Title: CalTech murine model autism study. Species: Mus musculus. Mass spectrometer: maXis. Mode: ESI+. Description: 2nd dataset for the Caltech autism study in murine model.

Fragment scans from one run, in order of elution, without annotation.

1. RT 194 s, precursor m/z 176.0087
146.007  9999, 116.008  1001, 147.005  876, 164.081  579, 106.990  516, 98.000  485, 134.967  485, 139.115  438, 149.111  407, 176.006  407, 154.990  391, 158.126  391, 171.108  391, 159.009  313

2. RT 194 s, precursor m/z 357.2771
180.102  9999, 357.273  7006, 318.162  2379, 317.163  2114, 350.149  1850, 305.191  1586, 258.974  1542, 272.940  1498, 317.933  1454, 133.105  1410, 245.067  1410, 163.149  1366, 97.027  1278, 333.234  1278

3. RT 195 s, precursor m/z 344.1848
344.188  9999, 312.160  8905, 163.080  4079, 294.152  3332, 133.051  3134, 295.153  3034, 160.074  2636, 313.164  2588, 160.040  2536, 171.069  2536, 196.073  2438, 327.186  2040, 188.073  1990, 238.955  1990

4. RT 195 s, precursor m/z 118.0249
116.007  9999, 95.010  4065, 100.073  2528, 79.025  1868

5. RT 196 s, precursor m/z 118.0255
116.020  9999, 110.010  7219, 114.998  7219, 118.025  6942

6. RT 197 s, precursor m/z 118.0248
116.004  9999, 116.155  5281

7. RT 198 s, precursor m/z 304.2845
304.287  9999, 122.083  2744, 118.086  949, 114.035  507, 116.075  455, 194.996  403, 136.932  390, 248.966  390, 256.267  390, 97.067  377, 297.673  351, 242.218  338, 121.100  312, 243.050  312

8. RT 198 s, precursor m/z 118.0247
116.004  9999, 98.025  2726, 107.000  2726, 79.021  2635, 97.971  1909

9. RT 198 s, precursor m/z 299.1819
299.185  9999, 238.014  1437, 288.013  1144, 221.161  1091, 180.986  1037, 257.985  931, 215.982  851, 203.177  771, 297.249  745, 192.094  691, 272.841  691, 223.921  665, 79.021  638, 197.975  638

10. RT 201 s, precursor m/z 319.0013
240.986  9999, 180.985  6000, 162.974  4982, 258.999  4746, 198.995  3288, 257.010  1763, 298.040  1423, 301.215  1322, 309.167  1254, 168.099  1220, 222.954  1119, 84.959  1084, 317.192  1051, 80.049  1017

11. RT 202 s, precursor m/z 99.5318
86.003  9999, 87.006  6547, 95.006  5834, 96.004  4284, 89.013  2619

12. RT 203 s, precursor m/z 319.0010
180.984  9999, 240.987  6523, 198.994  5546, 162.974  3086, 257.014  1836, 258.998  1797, 181.034  1406, 215.146  1406, 242.144  1328, 198.919  1289, 303.129  1133, 134.061  1094, 231.025  1094, 233.260  1094

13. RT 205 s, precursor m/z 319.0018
180.984  9999, 240.985  6874, 198.996  5634, 259.004  4672, 162.977  2973, 105.136  1737, 257.177  1583, 317.167  1390, 198.021  1351, 191.150  1235, 238.979  1235, 240.930  1235, 242.963  1235, 296.784  1197

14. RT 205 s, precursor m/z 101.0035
101.004  9999, 88.024  2888, 97.030  2839, 79.018  2267, 86.004  2052, 86.993  859, 95.000  835, 90.948  644

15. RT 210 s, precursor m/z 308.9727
248.969  9999, 170.956  6708, 250.964  5639, 188.967  4614, 266.978  3247, 190.968  3076, 230.959  2990, 274.103  2905, 136.974  2820, 168.819  2693, 172.995  2478, 154.988  2435, 214.990  2093, 152.947  1837

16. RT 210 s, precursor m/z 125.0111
84.960  9999

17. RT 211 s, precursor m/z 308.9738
248.970  9999, 230.958  5048, 285.074  4523, 172.953  4428, 170.955  3903, 172.995  3381, 188.967  3237, 152.948  3142, 197.042  3047, 274.090  2951, 130.052  2524, 308.973  2428, 266.978  2285, 215.058  2190

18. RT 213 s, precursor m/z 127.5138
116.006  9999, 125.011  5253, 117.006  3994, 123.990  2627, 90.947  1092, 113.945  1092, 102.933  990, 117.961  990, 107.001  922, 122.018  785, 119.017  580, 107.029  478

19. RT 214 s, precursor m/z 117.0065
95.007  9999

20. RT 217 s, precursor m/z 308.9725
248.969  9999, 188.967  4072, 170.957  3781, 152.946  3344, 274.090  3200, 230.960  2837, 154.985  2617, 246.997  1891, 136.970  1745, 172.998  1709, 285.071  1672, 172.953  1490, 285.940  1418, 208.949  1308

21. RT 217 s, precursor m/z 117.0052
117.008  9999, 106.071  6956

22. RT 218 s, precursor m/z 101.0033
88.023  9999, 101.003  7607, 97.030  7553, 79.019  5156, 95.010  2447, 79.062  1053, 79.001  973, 86.004  868, 89.998  763, 98.031  710

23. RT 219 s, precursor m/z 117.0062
117.005  9999, 98.975  2012, 107.001  1039

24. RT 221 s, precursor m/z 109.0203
96.008  9999, 87.006  8017, 107.016  2856, 104.015  2697, 109.022  2539, 86.003  2380, 95.009  1983

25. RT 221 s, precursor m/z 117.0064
115.004  9999, 117.006  9440, 98.061  6666

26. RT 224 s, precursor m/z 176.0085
146.007  9999, 116.004  2004, 129.995  952, 147.005  933, 166.074  793, 107.997  674, 173.105  635, 91.052  575, 125.011  555, 121.062  536, 117.057  476, 155.012  476, 116.984  436, 147.926  278

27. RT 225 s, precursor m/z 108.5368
95.008  9999, 87.003  5673, 86.004  4113, 96.010  3901, 107.020  3191, 97.005  2481, 104.011  2340, 98.013  1772, 95.994  780

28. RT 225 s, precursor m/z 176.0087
146.006  9999, 147.006  3159, 125.009  1407, 137.001  1173, 155.015  1083, 116.003  1065, 124.997  956, 119.049  848, 169.070  686, 98.061  614, 116.074  614, 127.010  614, 152.991  541, 158.012  541

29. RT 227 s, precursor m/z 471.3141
79.021  9999, 184.073  1661, 468.303  1170, 357.280  1133, 469.314  1110, 358.283  551, 247.173  514, 275.204  469, 104.107  440, 415.283  440, 339.268  417, 80.026  410, 414.941  410, 125.000  388

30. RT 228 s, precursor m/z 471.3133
79.022  9999, 357.278  3479, 184.074  1791, 469.308  1720, 415.282  1422, 468.310  1361, 471.313  1136, 104.107  624, 119.087  624, 375.288  553, 81.020  543, 80.025  512, 413.243  501, 431.224  491

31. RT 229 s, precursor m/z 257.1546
246.145  9999, 225.133  7045, 234.138  6645, 226.136  5703, 171.098  3757, 217.994  2885, 134.954  2617, 214.997  2281, 196.076  2214, 172.089  1946, 178.948  1878, 238.137  1878, 95.084  1811, 199.064  1744

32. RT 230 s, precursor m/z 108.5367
95.011  9999, 107.022  6479, 96.009  4799, 98.017  4318, 77.000  2719, 106.995  2561, 87.006  1680, 90.950  1360

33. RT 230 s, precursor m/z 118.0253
116.006  9999, 118.027  4768, 110.017  2615, 94.941  2230, 115.985  2077, 75.063  1538

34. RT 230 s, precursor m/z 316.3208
316.324  9999, 180.986  2322, 240.984  1190, 162.977  929, 106.088  696, 314.661  609, 237.144  537, 143.085  522, 176.029  508, 257.061  450, 102.971  435, 194.992  435, 149.058  421, 270.972  421

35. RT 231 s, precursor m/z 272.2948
272.294  9999, 170.952  1478, 188.966  807, 189.167  670, 154.989  619, 80.052  601, 229.198  584, 79.023  515, 242.070  481, 106.071  464, 248.920  464, 153.939  447, 197.023  447, 192.945  430

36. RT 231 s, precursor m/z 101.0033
88.023  9999, 101.004  8817, 79.020  3706, 97.029  1629, 86.006  1205, 95.011  804, 88.999  714, 97.051  357

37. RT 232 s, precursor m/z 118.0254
118.028  9999, 115.999  8334, 99.995  7143, 100.079  6904

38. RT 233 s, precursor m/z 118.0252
116.007  9999, 95.008  1559, 94.921  1075

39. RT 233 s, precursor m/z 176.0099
146.007  9999, 125.010  3029, 147.004  1448, 137.001  1113, 148.004  1025, 116.008  846, 126.005  757, 106.998  713, 170.088  601, 124.842  512, 148.955  401, 124.932  356

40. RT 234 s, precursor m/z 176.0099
146.008  9999, 116.008  3259, 125.011  3259, 152.989  997, 107.997  851, 97.995  705, 152.020  657, 97.041  632, 157.121  584, 125.986  511, 155.012  268

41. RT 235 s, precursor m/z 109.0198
95.011  9999, 96.010  9760, 109.018  5917, 87.006  4641, 83.000  3039, 99.013  2719, 86.007  2240, 99.949  2240, 105.016  2240, 101.875  2159, 104.015  1600, 105.857  880

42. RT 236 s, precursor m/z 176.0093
146.008  9999, 116.006  4458, 125.011  1044, 79.022  702, 124.971  683, 149.046  683, 116.986  622, 147.000  622, 170.026  622, 117.006  602, 134.978  542, 135.077  522

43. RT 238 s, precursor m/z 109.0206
95.011  9999, 87.003  7836, 86.003  6371, 98.013  4211, 107.018  2983, 96.002  2456, 97.011  1871, 97.026  1871, 97.060  936

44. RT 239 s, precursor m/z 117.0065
117.006  9999, 110.958  1823, 75.026  1562, 106.982  1303, 98.975  990, 107.000  937

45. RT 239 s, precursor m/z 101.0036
88.024  9999, 97.029  6010, 101.003  5497, 86.004  2614, 79.021  2534, 95.011  1428, 96.003  755, 84.080  620

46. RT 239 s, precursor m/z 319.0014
180.985  9999, 162.972  9149, 317.323  7699, 240.989  6894, 198.996  3191, 211.067  2297, 123.084  1701, 242.975  1362, 262.154  1362, 175.982  1277, 179.010  1277, 280.146  1234, 162.037  1191, 185.941  1149

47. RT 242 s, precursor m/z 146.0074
146.008  9999, 123.992  3364, 116.006  2856, 125.014  2221, 124.044  1396, 114.010  1142, 106.999  1079, 122.022  952, 123.968  952, 124.990  889, 127.073  889, 136.999  889, 142.984  889, 103.052  730

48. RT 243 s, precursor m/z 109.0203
87.005  9999, 96.007  8427, 109.022  6113, 104.016  4628, 95.010  3889, 99.007  3239, 94.882  3147, 98.008  2778, 75.909  2593

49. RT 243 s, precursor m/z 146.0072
146.008  9999, 123.993  3396, 116.006  3186, 136.006  749, 131.020  702, 79.020  655, 104.051  562, 123.967  539, 124.962  539, 137.001  492, 121.969  468, 97.995  398, 124.040  258

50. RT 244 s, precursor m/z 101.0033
88.023  9999, 101.004  8925, 97.031  7338, 86.004  3947, 79.019  3733, 98.010  1931, 84.079  1202, 76.999  558

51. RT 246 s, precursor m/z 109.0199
87.006  9999, 96.010  5766, 98.015  3012, 95.009  2795, 99.014  2575, 104.012  1528, 86.007  1442, 101.989  1442, 79.024  1398, 109.019  1179, 107.019  1005

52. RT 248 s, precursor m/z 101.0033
101.003  9999, 97.028  9120, 88.024  3908, 79.017  1926, 98.010  1218, 93.879  1105, 96.012  1020, 89.026  906, 86.007  850, 76.997  680, 95.011  652, 84.071  482

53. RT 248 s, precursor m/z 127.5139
116.006  9999, 125.010  6108, 117.005  4707, 110.963  1583, 126.009  1583, 113.966  1402, 123.990  1267

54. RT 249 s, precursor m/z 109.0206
95.012  9999, 96.009  9320, 87.009  7963, 86.001  4746, 77.998  4238, 109.020  4067, 99.951  3899

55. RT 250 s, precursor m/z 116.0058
116.008  9999, 114.090  992, 97.992  572

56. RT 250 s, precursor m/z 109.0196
87.004  9999, 96.010  3581, 87.069  2500, 76.986  2027, 95.014  1756, 86.004  1621, 90.905  1216

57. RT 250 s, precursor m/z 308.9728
248.972  9999, 170.956  8817, 188.970  6894, 152.946  5024, 303.078  3693, 154.940  3447, 136.976  3398, 230.962  3300, 286.078  3252, 172.996  3152, 285.079  2956, 274.091  2905, 266.950  2561, 250.966  2463

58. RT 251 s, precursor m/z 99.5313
86.002  9999, 87.004  8837, 96.012  7441, 90.946  6742, 94.943  5346

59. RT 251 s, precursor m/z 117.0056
117.007  9999, 106.998  5079, 93.018  4127, 101.061  3333, 78.014  2697

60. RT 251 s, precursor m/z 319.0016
180.985  9999, 198.994  8149, 240.992  5678, 162.975  4650, 258.997  3703, 241.987  2386, 289.156  2346, 210.953  1440, 261.179  1357, 162.925  1317, 242.979  1317, 224.014  1111, 102.971  1070, 145.104  1070
